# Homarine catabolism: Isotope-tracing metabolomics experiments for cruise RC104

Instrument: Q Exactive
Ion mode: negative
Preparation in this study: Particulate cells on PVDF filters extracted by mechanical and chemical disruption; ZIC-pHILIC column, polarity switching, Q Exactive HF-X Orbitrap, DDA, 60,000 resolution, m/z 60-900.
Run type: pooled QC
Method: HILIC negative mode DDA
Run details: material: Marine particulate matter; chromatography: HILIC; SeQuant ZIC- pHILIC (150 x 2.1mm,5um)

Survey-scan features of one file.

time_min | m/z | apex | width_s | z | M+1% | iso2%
9.30 | 83.0237 | 4.0e5 | 5 | - | - | -
9.30 | 109.0394 | 3.6e5 | 7 | - | - | -
9.30 | 107.0349 | 3.1e5 | 10 | - | - | -
9.30 | 132.0555 | 2.2e5 | 8 | 1 | 8 | -
9.30 | 145.0508 | 1.4e5 | 7 | - | - | -
9.30 | 82.0284 | 1.2e5 | 5 | - | - | -
9.35 | 304.6799 | 1.9e5 | 54 | - | - | -
9.37 | 306.6776 | 1.4e5 | 52 | - | - | -
9.41 | 302.6822 | 1.5e5 | 54 | - | - | -
9.51 | 61.0006 | 1.9e5 | 10 | - | - | -
9.53 | 61.9870 | 2.0e6 | 16 | - | - | -
9.53 | 294.6878 | 1.0e6 | 44 | 1 | 3 | 98
9.53 | 298.6834 | 3.5e5 | 41 | - | - | -
9.53 | 292.6899 | 3.1e5 | 45 | - | - | -
9.53 | 76.9900 | 2.3e5 | 112 | - | - | -
9.58 | 114.0547 | 1.4e5 | 15 | - | - | -
9.59 | 61.0003 | 1.4e5 | 7 | - | - | -
9.61 | 74.9924 | 1.5e6 | 126 | 1 | 12 | 1
9.63 | 132.9831 | 3.4e5 | 105 | - | - | -
9.66 | 90.9700 | 5.1e5 | 139 | - | - | -
9.70 | 155.0008 | 6.8e5 | 57 | 1 | 4 | -
9.72 | 152.9947 | 4.0e5 | 43 | - | - | -
9.72 | 252.7360 | 1.6e5 | 11 | - | - | -
9.72 | 61.0003 | 1.3e5 | 5 | - | - | -
9.72 | 61.1151 | 1.2e5 | 5 | - | - | -
9.75 | 214.0806 | 1.4e5 | 20 | - | - | -
9.76 | 250.7383 | 2.2e5 | 13 | - | - | -
9.79 | 248.7404 | 1.2e5 | 14 | - | - | -
9.82 | 178.8144 | 1.7e5 | 20 | - | - | -
9.82 | 176.8163 | 1.4e5 | 21 | - | - | -
9.87 | 92.9585 | 2.8e5 | 9 | - | - | -
9.89 | 83.0237 | 3.6e5 | 5 | - | - | -
9.89 | 145.0508 | 1.4e5 | 5 | - | - | -
9.89 | 92.0240 | 1.3e5 | 5 | - | - | -
9.91 | 197.8071 | 1.0e6 | 13 | 1 | 2 | 47
9.91 | 195.8100 | 7.6e5 | 15 | - | - | -
9.91 | 206.7884 | 6.5e5 | 10 | - | - | -
9.91 | 164.8351 | 5.5e5 | 27 | - | - | -
9.91 | 204.7907 | 5.0e5 | 11 | - | - | -
9.91 | 208.7857 | 3.0e5 | 12 | - | - | -
9.91 | 209.9483 | 2.3e5 | 14 | 1 | 11 | 18
9.99 | 182.9291 | 5.0e5 | 28 | 1 | 11 | 38
10.07 | 94.9237 | 1.7e5 | 12 | - | - | -
10.09 | 132.8666 | 3.8e5 | 19 | - | - | -
10.11 | 92.9267 | 2.7e5 | 14 | - | - | -
10.13 | 134.8648 | 1.3e5 | 98 | - | - | -
10.15 | 174.8384 | 3.9e5 | 21 | 1 | 11 | 58
10.15 | 172.8406 | 3.0e5 | 24 | 1 | 16 | -
10.17 | 155.0008 | 6.3e5 | 10 | - | - | -
10.19 | 61.0007 | 1.3e5 | 12 | - | - | -
10.24 | 155.0009 | 6.4e5 | 19 | 1 | 4 | 6
10.24 | 94.9237 | 2.4e5 | 9 | - | - | -
10.25 | 106.0397 | 1.5e6 | 11 | 1 | 4 | -
10.25 | 107.0349 | 2.1e5 | 11 | - | - | -
10.30 | 70.9447 | 2.5e5 | 7 | - | - | -
10.35 | 61.0004 | 1.4e5 | 9 | - | - | -
10.44 | 114.9189 | 1.4e5 | 22 | - | - | -
10.51 | 61.0006 | 1.7e5 | 23 | - | - | -
10.57 | 92.9267 | 6.1e5 | 60 | - | - | -
10.62 | 248.0512 | 1.6e5 | 53 | - | - | -
10.64 | 70.9447 | 9.7e5 | 43 | - | - | -
10.64 | 289.0693 | 5.5e5 | 17 | 1 | 11 | 29
10.64 | 74.9388 | 1.8e5 | 44 | - | - | -
10.66 | 94.9237 | 4.0e5 | 45 | - | - | -
10.66 | 89.9683 | 1.2e5 | 21 | - | - | -
10.68 | 87.9713 | 1.4e5 | 28 | - | - | -
10.73 | 106.0397 | 1.2e6 | 6 | - | - | -
10.73 | 107.0350 | 1.7e5 | 7 | - | - | -
10.75 | 72.9418 | 8.0e5 | 47 | - | - | -
10.77 | 61.9870 | 7.1e6 | 28 | - | - | -
10.77 | 144.8685 | 3.8e5 | 51 | - | - | -
10.77 | 146.8656 | 3.6e5 | 53 | - | - | -
10.80 | 131.8887 | 9.4e5 | 43 | - | - | -
10.90 | 167.0122 | 1.4e5 | 41 | - | - | -
10.92 | 157.9071 | 1.4e6 | 81 | - | - | -
10.92 | 129.8917 | 9.9e5 | 66 | - | - | -
10.92 | 111.9255 | 2.1e5 | 69 | - | - | -
10.93 | 134.8823 | 5.0e5 | 65 | 1 | 8 | 9
10.93 | 133.8858 | 3.2e5 | 65 | - | - | -
10.93 | 154.0168 | 3.2e5 | 48 | - | - | -
10.96 | 113.9226 | 1.3e5 | 67 | - | - | -
11.00 | 130.8880 | 9.0e6 | 68 | - | - | -
11.00 | 110.9247 | 1.6e6 | 67 | - | - | -
11.00 | 245.0427 | 5.7e5 | 28 | - | - | -
11.00 | 61.0004 | 1.4e5 | 5 | - | - | -
11.04 | 94.9237 | 2.9e5 | 19 | - | - | -
11.04 | 159.9043 | 2.9e5 | 81 | - | - | -
11.04 | 88.0027 | 1.2e5 | 69 | - | - | -
11.06 | 128.8909 | 8.0e6 | 66 | - | - | -
11.06 | 132.8851 | 3.8e6 | 66 | - | - | -
11.06 | 155.9100 | 1.9e6 | 81 | 1 | 11 | -
11.06 | 112.9218 | 1.2e6 | 66 | - | - | -
11.06 | 114.9190 | 2.1e5 | 49 | - | - | -
11.08 | 106.0397 | 9.1e5 | 12 | - | - | -
11.08 | 158.9079 | 1.5e5 | 81 | - | - | -
11.08 | 107.0350 | 1.3e5 | 11 | - | - | -
11.10 | 96.9684 | 1.5e7 | 71 | 1 | 1 | 39
11.10 | 131.8887 | 9.8e5 | 25 | - | - | -
11.10 | 126.9023 | 3.3e5 | 59 | - | - | -
11.10 | 61.0006 | 1.4e5 | 12 | - | - | -
11.12 | 135.0286 | 2.7e5 | 39 | - | - | -
11.12 | 128.8993 | 2.4e5 | 54 | - | - | -
11.18 | 188.8789 | 1.3e5 | 40 | - | - | -
11.20 | 108.9361 | 2.2e5 | 48 | - | - | -
11.22 | 224.8114 | 2.3e5 | 23 | - | - | -
11.22 | 226.8085 | 2.1e5 | 22 | 1 | 21 | 43
11.24 | 186.8817 | 1.3e5 | 35 | - | - | -
11.24 | 206.8452 | 1.2e5 | 29 | - | - | -
11.28 | 92.9586 | 9.4e5 | 82 | 1 | 12 | 28
11.28 | 215.0320 | 3.0e5 | 25 | 1 | 9 | 31
11.30 | 164.8384 | 1.5e5 | 17 | - | - | -
11.32 | 162.8413 | 1.5e5 | 22 | - | - | -
11.36 | 160.8410 | 1.7e6 | 20 | - | - | -
11.38 | 162.8381 | 1.7e6 | 17 | 1 | 2 | 28
11.38 | 197.8072 | 5.4e5 | 11 | - | - | -
11.38 | 195.8100 | 3.7e5 | 10 | - | - | -
11.38 | 199.8042 | 2.5e5 | 11 | - | - | -
11.38 | 170.8323 | 2.4e5 | 12 | 1 | 6 | 50
11.38 | 150.9493 | 1.5e5 | 15 | - | - | -
11.38 | 168.8353 | 1.4e5 | 14 | - | - | -
11.40 | 134.8636 | 2.1e5 | 97 | - | - | -
11.51 | 94.9792 | 3.7e6 | 35 | - | - | -
11.51 | 95.9788 | 1.7e5 | 30 | - | - | -
11.53 | 75.9933 | 3.1e5 | 15 | - | - | -
11.53 | 76.9687 | 2.3e5 | 15 | - | - | -
11.55 | 115.0024 | 1.9e5 | 45 | - | - | -
11.55 | 214.0806 | 1.3e5 | 12 | - | - | -
11.57 | 74.9924 | 2.4e6 | 193 | - | - | -
11.57 | 124.0061 | 9.7e5 | 16 | 1 | 2 | 4
11.59 | 128.0313 | 1.6e5 | 18 | - | - | -
11.66 | 214.0806 | 1.2e5 | 13 | - | - | -
11.68 | 75.9932 | 3.2e5 | 37 | - | - | -
11.72 | 132.9831 | 8.3e5 | 183 | - | - | -
11.79 | 76.9900 | 4.0e5 | 190 | - | - | -
11.81 | 145.0607 | 1.4e5 | 17 | - | - | -
11.86 | 165.0183 | 2.3e5 | 34 | 1 | 9 | -
11.86 | 134.9806 | 2.1e5 | 183 | 1 | 15 | 8
11.86 | 190.9740 | 2.1e5 | 183 | - | - | -
11.86 | 133.9839 | 2.0e5 | 183 | - | - | -
11.90 | 106.0397 | 1.0e6 | 44 | - | - | -
11.90 | 107.0350 | 2.5e5 | 43 | - | - | -
11.90 | 132.0555 | 1.8e5 | 22 | 1 | 9 | -
12.12 | 61.9951 | 2.2e6 | 237 | - | - | -
12.12 | 61.0006 | 1.5e5 | 41 | - | - | -
12.12 | 61.1149 | 1.4e5 | 6 | - | - | -
12.23 | 214.0809 | 1.4e5 | 43 | - | - | -
12.30 | 214.0478 | 2.3e5 | 17 | - | - | -
12.35 | 186.0249 | 1.8e5 | 23 | 1 | 17 | 17
12.35 | 152.0586 | 1.3e5 | 20 | - | - | -
12.35 | 151.0615 | 1.3e5 | 20 | - | - | -
12.37 | 146.0447 | 2.1e6 | 21 | 1 | 6 | 1
12.37 | 75.9932 | 3.2e5 | 68 | - | - | -
12.37 | 102.0547 | 2.5e5 | 20 | 1 | 6 | -
12.37 | 128.0341 | 1.9e5 | 20 | 1 | 7 | -
12.51 | 317.0543 | 5.5e5 | 19 | 1 | 12 | 3
12.79 | 132.0290 | 2.6e5 | 24 | - | - | -
12.81 | 214.0804 | 1.2e5 | 9 | - | - | -
12.90 | 117.0180 | 1.7e5 | 21 | - | - | -
12.92 | 171.0054 | 1.7e5 | 31 | - | - | -
12.92 | 214.0807 | 1.3e5 | 8 | - | - | -
12.98 | 61.9870 | 1.3e6 | 15 | - | - | -
13.05 | 214.0804 | 1.3e5 | 19 | - | - | -
13.17 | 61.9870 | 1.2e6 | 8 | - | - | -
13.29 | 61.9870 | 1.2e6 | 19 | - | - | -
13.50 | 165.0182 | 2.1e5 | 21 | 1 | 11 | -
13.50 | 214.0805 | 1.3e5 | 5 | - | - | -
13.50 | 103.0023 | 1.3e5 | 15 | - | - | -
13.56 | 133.0130 | 2.9e5 | 26 | - | - | -
13.62 | 107.0350 | 3.1e5 | 6 | - | - | -
13.64 | 75.9932 | 2.8e5 | 35 | 1 | 6 | -
13.67 | 206.9517 | 1.6e5 | 179 | - | - | -
13.73 | 83.0237 | 2.4e5 | 8 | - | - | -
13.81 | 90.9700 | 1.9e6 | 190 | - | - | -
13.81 | 214.0806 | 1.2e5 | 5 | - | - | -
13.99 | 148.9607 | 3.3e5 | 183 | - | - | -
14.03 | 75.9932 | 2.6e5 | 22 | - | - | -
14.18 | 140.9644 | 1.3e5 | 182 | - | - | -
14.23 | 61.9870 | 1.1e6 | 7 | - | - | -
14.35 | 61.9953 | 1.5e6 | 5 | - | - | -
14.46 | 61.9870 | 1.9e6 | 12 | - | - | -
14.51 | 132.0554 | 2.8e5 | 26 | - | - | -
14.52 | 98.9651 | 2.3e5 | 8 | - | - | -
14.56 | 96.9760 | 7.8e5 | 5 | - | - | -
14.58 | 61.9951 | 6.9e6 | 37 | - | - | -
14.58 | 62.9960 | 5.5e6 | 37 | - | - | -
14.58 | 136.9388 | 3.4e6 | 37 | 1 | 12 | -
14.58 | 61.0360 | 2.4e5 | 7 | - | - | -
14.58 | 93.0332 | 1.4e5 | 9 | - | - | -
14.58 | 75.0073 | 1.3e5 | 9 | - | - | -
14.58 | 115.0751 | 1.2e5 | 8 | - | - | -
14.59 | 106.0397 | 1.8e6 | 4 | - | - | -
14.59 | 96.7125 | 1.1e6 | 8 | - | - | -
14.59 | 83.0237 | 7.5e5 | 4 | - | - | -
14.59 | 107.0349 | 6.2e5 | 4 | - | - | -
14.59 | 109.0393 | 4.6e5 | 29 | - | - | -
14.59 | 91.0287 | 3.5e5 | 9 | - | - | -
14.59 | 218.8936 | 2.8e5 | 8 | - | - | -
14.59 | 214.0811 | 2.4e5 | 42 | - | - | -
14.59 | 215.0735 | 2.2e5 | 656 | - | - | -
14.59 | 176.9965 | 1.9e5 | 5 | - | - | -
